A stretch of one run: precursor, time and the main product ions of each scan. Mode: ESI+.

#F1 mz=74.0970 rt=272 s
56.050;15.76 57.034;5.96 57.071;3.39 74.097;100.00

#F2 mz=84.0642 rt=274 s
56.050;100.00

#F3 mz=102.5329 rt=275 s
56.965;100.00 70.013;10.33 79.018;36.21 88.023;21.24

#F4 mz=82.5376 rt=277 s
55.055;93.16 56.966;100.00 78.904;23.72

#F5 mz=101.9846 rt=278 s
56.965;100.00 70.013;15.21 79.018;51.17 88.023;25.76

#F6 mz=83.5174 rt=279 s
55.055;17.40 56.050;100.00 60.917;12.56 74.050;14.42

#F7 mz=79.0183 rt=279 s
61.011;20.01 62.019;4.22 63.998;55.03 64.670;4.25 71.585;8.62 79.022;100.00

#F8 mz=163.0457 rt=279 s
56.965;6.06 80.945;10.93 84.960;6.03 105.034;9.84 116.966;15.38 122.019;6.28 138.034;6.88 139.982;30.54 140.030;100.00 163.046;57.32

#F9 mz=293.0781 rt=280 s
56.966;4.94 63.970;2.32 84.960;10.91 95.086;3.52 108.148;2.17 131.049;12.51 194.154;2.21 209.117;2.61 221.782;2.70 237.071;2.39 251.107;2.75 274.925;3.02 288.924;2.25 293.078;100.00

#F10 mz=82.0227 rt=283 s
56.965;100.00 58.505;4.51 67.510;15.82 79.019;4.31

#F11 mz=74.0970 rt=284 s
56.050;13.79 57.034;5.83 57.071;2.90 70.938;1.29 74.097;100.00

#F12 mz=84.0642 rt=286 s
56.050;100.00

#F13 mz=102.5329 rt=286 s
56.965;100.00 70.013;11.44 79.018;38.35 88.023;22.64

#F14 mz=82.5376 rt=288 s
55.055;100.00 56.050;29.71 56.965;34.20 66.937;18.20

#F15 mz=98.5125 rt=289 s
56.965;100.00

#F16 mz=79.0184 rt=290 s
58.001;5.26 61.011;23.29 63.998;65.97 71.569;6.86 79.022;100.00

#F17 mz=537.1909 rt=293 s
311.107;2.66 316.110;2.51 339.101;3.79 340.109;9.50 355.131;6.44 367.095;9.22 368.103;24.15 369.112;2.68 383.127;48.02 479.150;4.26 489.133;2.86 492.122;7.09 507.144;31.42 521.162;2.18 537.191;100.00

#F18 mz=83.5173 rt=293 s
55.197;12.22 56.050;100.00 60.207;12.63 77.812;12.19

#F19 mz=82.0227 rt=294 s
56.966;100.00

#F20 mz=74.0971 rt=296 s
56.050;13.06 57.034;5.83 57.071;2.75 74.097;100.00

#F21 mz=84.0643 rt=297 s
56.050;100.00

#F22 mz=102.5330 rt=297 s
56.965;100.00 70.013;6.80 79.018;45.21 88.023;20.80

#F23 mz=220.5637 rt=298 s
56.965;20.65 90.977;55.57 156.974;6.81 174.985;78.76 177.034;6.26 179.990;5.20 186.039;56.45 195.045;100.00 198.001;39.09 204.049;7.67 209.055;10.75 218.061;6.17 219.057;4.03

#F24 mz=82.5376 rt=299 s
55.055;28.59 56.029;11.96 56.953;11.46 56.965;18.59 67.987;12.60 69.997;100.00 70.085;13.64

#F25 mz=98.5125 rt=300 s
56.965;100.00

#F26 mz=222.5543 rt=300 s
56.965;13.27 97.992;5.04 158.970;6.19 174.985;4.92 176.981;100.00 181.986;7.92 194.991;13.83 199.997;80.42

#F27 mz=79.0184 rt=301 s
61.011;21.25 62.183;4.55 63.998;53.91 72.276;5.27 79.022;100.00

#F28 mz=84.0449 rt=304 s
56.050;20.90 84.045;100.00

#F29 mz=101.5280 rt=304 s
56.965;100.00 70.013;18.29 79.018;51.90 88.024;14.95

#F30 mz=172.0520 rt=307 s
56.965;33.98 88.953;18.21 89.940;19.06 97.992;5.06 103.007;4.43 106.963;4.50 107.007;6.74 107.950;19.14 111.999;7.23 121.005;52.05 125.961;9.66 130.010;100.00 130.966;37.16 139.015;19.14 144.020;20.00 148.977;48.05 149.023;12.38 153.026;16.42

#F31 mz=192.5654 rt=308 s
56.965;31.05 103.007;4.53 107.007;7.51 111.999;9.92 121.005;62.65 130.010;100.00 133.014;5.32 139.015;15.75 142.019;6.82 144.020;26.93 149.023;12.71 153.026;26.66 158.041;5.74 167.041;6.96

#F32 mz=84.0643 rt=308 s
56.050;100.00

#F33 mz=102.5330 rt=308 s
56.965;100.00 70.013;13.06 79.018;51.46 88.023;22.46

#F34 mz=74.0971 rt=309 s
56.050;10.88 57.034;4.96 57.071;2.50 69.564;3.75 74.097;100.00

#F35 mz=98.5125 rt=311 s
56.965;100.00

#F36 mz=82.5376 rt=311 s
55.055;100.00 55.801;18.21 70.430;88.72 74.567;16.43 76.375;17.22

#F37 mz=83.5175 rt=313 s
55.055;12.79 56.050;96.83 70.074;100.00

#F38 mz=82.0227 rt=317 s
56.965;100.00 79.018;6.44

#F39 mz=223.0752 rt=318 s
149.023;12.30 158.970;6.74 174.985;4.26 176.980;100.00 181.986;8.21 194.991;13.94 199.996;80.18 223.075;39.11

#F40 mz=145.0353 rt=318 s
78.998;6.37 97.008;11.44 121.966;5.84 122.019;100.00 145.035;15.31

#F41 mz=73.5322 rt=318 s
56.050;100.00 57.034;37.01 57.071;8.14 58.778;5.10 60.293;4.92 64.957;5.16 70.021;4.85 71.055;8.55 71.058;8.29

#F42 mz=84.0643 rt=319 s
56.050;100.00 71.062;5.55

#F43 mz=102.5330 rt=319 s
56.965;100.00 70.013;11.22 79.018;41.82 88.024;19.24

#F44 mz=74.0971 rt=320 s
56.050;11.82 57.034;4.28 57.071;2.79 70.225;1.51 74.097;100.00

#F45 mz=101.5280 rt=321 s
56.965;100.00 70.013;17.29 79.018;50.63 88.024;15.22

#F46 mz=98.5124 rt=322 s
56.965;100.00

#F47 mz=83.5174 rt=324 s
56.050;100.00 62.056;18.93 63.028;21.01 65.042;22.01

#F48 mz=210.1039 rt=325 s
56.965;18.91 84.960;36.01 86.956;7.34 102.971;7.59 131.085;5.30 161.958;6.07 165.093;5.36 166.949;6.07 175.955;28.08 176.980;70.56 182.078;5.78 184.960;12.88 186.965;100.00 187.087;17.98 194.991;7.81 196.093;51.42 199.996;9.29 204.975;11.29

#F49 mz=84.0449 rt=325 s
56.050;22.64 84.045;100.00

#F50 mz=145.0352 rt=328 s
78.997;6.76 97.008;11.07 121.966;7.01 122.019;100.00 145.035;15.42

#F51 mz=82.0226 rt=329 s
56.965;100.00 67.510;14.22 69.725;9.46 69.729;34.03 71.783;4.32 76.771;4.25

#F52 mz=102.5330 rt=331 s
56.965;100.00 70.013;11.18 79.018;31.93 88.024;19.40

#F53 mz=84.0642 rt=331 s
56.050;100.00

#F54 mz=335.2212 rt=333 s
56.965;9.58 71.057;17.36 89.060;36.57 93.070;27.17 95.086;25.59 105.070;20.56 107.086;8.95 109.102;20.72 119.086;23.91 121.101;17.14 145.101;24.13 159.117;17.41 199.148;8.33 201.164;88.77 247.169;19.97 271.205;26.15 317.209;17.68 335.220;100.00

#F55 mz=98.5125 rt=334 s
56.965;100.00

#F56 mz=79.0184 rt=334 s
60.740;4.07 61.011;28.56 63.128;4.92 63.998;47.78 79.022;100.00

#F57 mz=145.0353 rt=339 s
60.987;4.26 78.998;6.28 97.008;11.46 104.009;4.06 121.966;8.62 122.019;100.00 145.035;19.97

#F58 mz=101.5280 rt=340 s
56.965;100.00 70.013;16.80 79.018;49.29 88.024;15.87

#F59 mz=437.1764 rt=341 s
283.097;13.16 359.128;3.45 360.136;27.00 437.175;100.00

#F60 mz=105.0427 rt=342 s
53.039;41.89 60.958;100.00 79.055;65.53 95.049;66.22 103.054;25.17 105.045;29.29

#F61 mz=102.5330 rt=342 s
56.965;100.00 70.013;8.65 79.018;45.46 88.024;20.50

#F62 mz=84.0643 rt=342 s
56.050;100.00 71.061;7.43

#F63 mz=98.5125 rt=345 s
56.965;100.00 70.066;5.15

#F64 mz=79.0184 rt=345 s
58.539;5.40 61.011;30.52 63.998;57.57 71.077;21.80 74.839;5.60 79.022;100.00

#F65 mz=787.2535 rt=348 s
251.067;2.68 253.086;25.32 293.085;2.15 372.060;3.16 387.087;21.63 411.097;2.75 459.125;2.54 517.139;2.72 521.173;2.15 604.411;2.35 617.160;2.66 633.191;6.90 679.195;3.35 695.191;11.91 742.179;2.36 757.205;18.41 772.225;3.82 787.251;100.00

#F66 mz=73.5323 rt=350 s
51.898;5.80 52.839;5.92 56.050;100.00 57.034;42.97 57.071;12.76 59.289;5.20 70.070;5.18 70.284;36.84 70.288;10.01

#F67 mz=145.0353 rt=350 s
62.930;4.05 78.997;6.42 97.008;11.04 104.009;4.27 121.966;10.71 122.019;100.00 145.035;20.45

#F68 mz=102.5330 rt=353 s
56.966;100.00 70.013;16.06 79.018;53.86 88.024;25.46

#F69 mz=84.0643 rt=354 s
56.050;100.00

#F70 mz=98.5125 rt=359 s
56.965;100.00 70.066;5.75

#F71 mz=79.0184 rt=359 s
58.014;5.31 61.011;23.21 63.998;52.64 74.458;4.40 79.022;100.00

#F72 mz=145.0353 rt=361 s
62.930;4.98 78.998;5.65 97.008;11.35 121.966;11.35 122.019;100.00 145.035;20.06

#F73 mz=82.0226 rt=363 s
56.965;100.00 62.155;5.96 67.510;14.45 73.047;7.77

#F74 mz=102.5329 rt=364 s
56.965;100.00 70.013;13.99 79.018;46.95 88.024;19.25

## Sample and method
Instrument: Q Exactive Plus
Method: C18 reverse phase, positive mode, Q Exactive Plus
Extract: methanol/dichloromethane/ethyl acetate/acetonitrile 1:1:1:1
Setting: city: Ladera Ranch
Material: backyard soil
State: CA
Dataset: Universtiy of Oklahoma USA soils 2019
